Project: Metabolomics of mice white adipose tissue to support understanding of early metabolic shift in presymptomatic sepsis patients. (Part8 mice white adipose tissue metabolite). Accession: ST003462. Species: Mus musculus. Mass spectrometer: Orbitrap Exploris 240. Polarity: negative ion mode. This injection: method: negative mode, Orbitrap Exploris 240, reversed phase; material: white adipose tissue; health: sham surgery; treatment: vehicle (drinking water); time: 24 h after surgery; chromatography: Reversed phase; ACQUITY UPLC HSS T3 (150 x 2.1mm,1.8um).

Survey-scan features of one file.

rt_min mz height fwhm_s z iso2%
2.33 158.908 4.2e4 13 - -
2.33 199.805 3.9e4 12 - -
2.33 283.945 3.5e4 3 - -
2.34 292.966 1.8e5 4 - -
2.34 293.974 8.5e4 4 - -
2.34 256.955 7.7e4 39 - -
2.34 189.858 3.9e4 9 - -
2.34 172.830 3.8e4 9 - -
2.34 334.838 3.7e4 7 - -
2.35 126.881 1.1e5 11 - -
2.35 128.878 7.2e4 15 - -
2.35 141.912 4.5e4 18 - -
2.36 265.890 5.9e4 16 - -
2.36 326.830 5.1e4 10 - -
2.38 656.715 7.0e4 14 1 18
2.39 226.900 5.1e4 14 - -
2.39 463.793 4.9e4 16 - -
2.40 153.913 1.2e5 18 - -
2.40 122.894 4.0e4 18 - -
2.41 125.899 4.2e4 4 - -
2.43 91.912 6.2e4 18 - -
2.43 275.919 5.4e4 17 - -
2.46 348.859 2.0e5 202 - -
2.46 232.931 1.5e5 6 1 -
2.46 339.838 9.1e4 4 - -
2.46 450.999 6.2e4 5 - -
2.47 666.072 2.2e5 4 1 20
2.47 188.941 1.0e5 6 1 -
2.47 613.161 9.1e4 4 1 -
2.47 505.926 8.7e4 5 1 20
2.47 395.973 7.4e4 4 - -
2.47 229.937 6.5e4 6 - -
2.47 175.942 6.4e4 6 - -
2.47 272.089 6.2e4 4 - -
2.47 394.965 6.2e4 6 - -
2.47 185.947 6.0e4 5 - -
2.47 328.059 5.2e4 5 - -
2.47 720.999 5.1e4 3 1 50
2.47 143.952 4.8e4 7 - -
2.47 414.009 4.5e4 5 - -
